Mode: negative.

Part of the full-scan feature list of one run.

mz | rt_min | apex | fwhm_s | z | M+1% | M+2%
343.066 | 3.31 | 1.0e2 | 3 | - | - | -
190.049 | 3.32 | 8.8e1 | 5 | - | - | -
190.047 | 3.35 | 8.8e1 | 3 | - | - | -
250.069 | 3.35 | 6.6e1 | 5 | - | - | -
1030.255 | 3.37 | 1.5e2 | 3 | - | - | -
1023.160 | 3.37 | 1.0e2 | 3 | - | - | -
592.021 | 3.37 | 9.8e1 | 4 | - | - | -
1085.284 | 3.37 | 7.7e1 | 3 | - | - | -
593.017 | 3.37 | 6.2e1 | 2 | - | - | -
494.087 | 3.38 | 4.9e3 | 3 | - | - | -
985.201 | 3.38 | 2.8e3 | 3 | 1 | 39 | 36
492.618 | 3.38 | 1.7e3 | 3 | - | - | -
428.098 | 3.38 | 1.1e3 | 3 | 1 | 16 | 15
1038.118 | 3.38 | 4.8e2 | 2 | - | - | -
492.429 | 3.38 | 3.6e2 | 2 | - | - | -
496.104 | 3.38 | 3.2e2 | 4 | - | - | -
1534.234 | 3.38 | 2.0e2 | 2 | 1 | 68 | 58
1007.189 | 3.38 | 1.9e2 | 3 | - | - | -
1040.122 | 3.38 | 1.9e2 | 2 | 1 | 67 | -
1531.228 | 3.38 | 1.8e2 | 2 | - | - | -
1009.176 | 3.38 | 1.8e2 | 2 | - | - | -
923.233 | 3.38 | 8.5e1 | 3 | - | - | -
572.056 | 3.39 | 8.2e2 | 3 | - | - | -
574.054 | 3.39 | 1.7e2 | 3 | - | - | -
290.983 | 3.39 | 1.0e2 | 4 | - | - | -
491.599 | 3.39 | 9.8e1 | 3 | - | - | -
940.153 | 3.40 | 1.7e3 | 3 | 1 | 39 | 34
860.204 | 3.40 | 3.1e2 | 2 | 1 | 44 | -
1487.188 | 3.40 | 1.5e2 | 2 | 1 | 91 | -
962.138 | 3.40 | 1.1e2 | 3 | - | - | -
1433.261 | 3.40 | 1.0e2 | 3 | - | - | -
248.847 | 3.40 | 5.8e1 | 4 | - | - | -
450.048 | 3.41 | 3.7e2 | 3 | - | - | -
479.038 | 3.41 | 2.6e2 | 3 | - | - | -
993.059 | 3.41 | 2.5e2 | 3 | - | - | -
527.007 | 3.41 | 2.1e2 | 3 | 1 | 24 | -
995.068 | 3.41 | 1.1e2 | 2 | - | - | -
259.012 | 3.41 | 8.9e1 | 2 | - | - | -
949.031 | 3.41 | 6.9e1 | 3 | - | - | -
978.111 | 3.41 | 5.7e1 | 4 | - | - | -
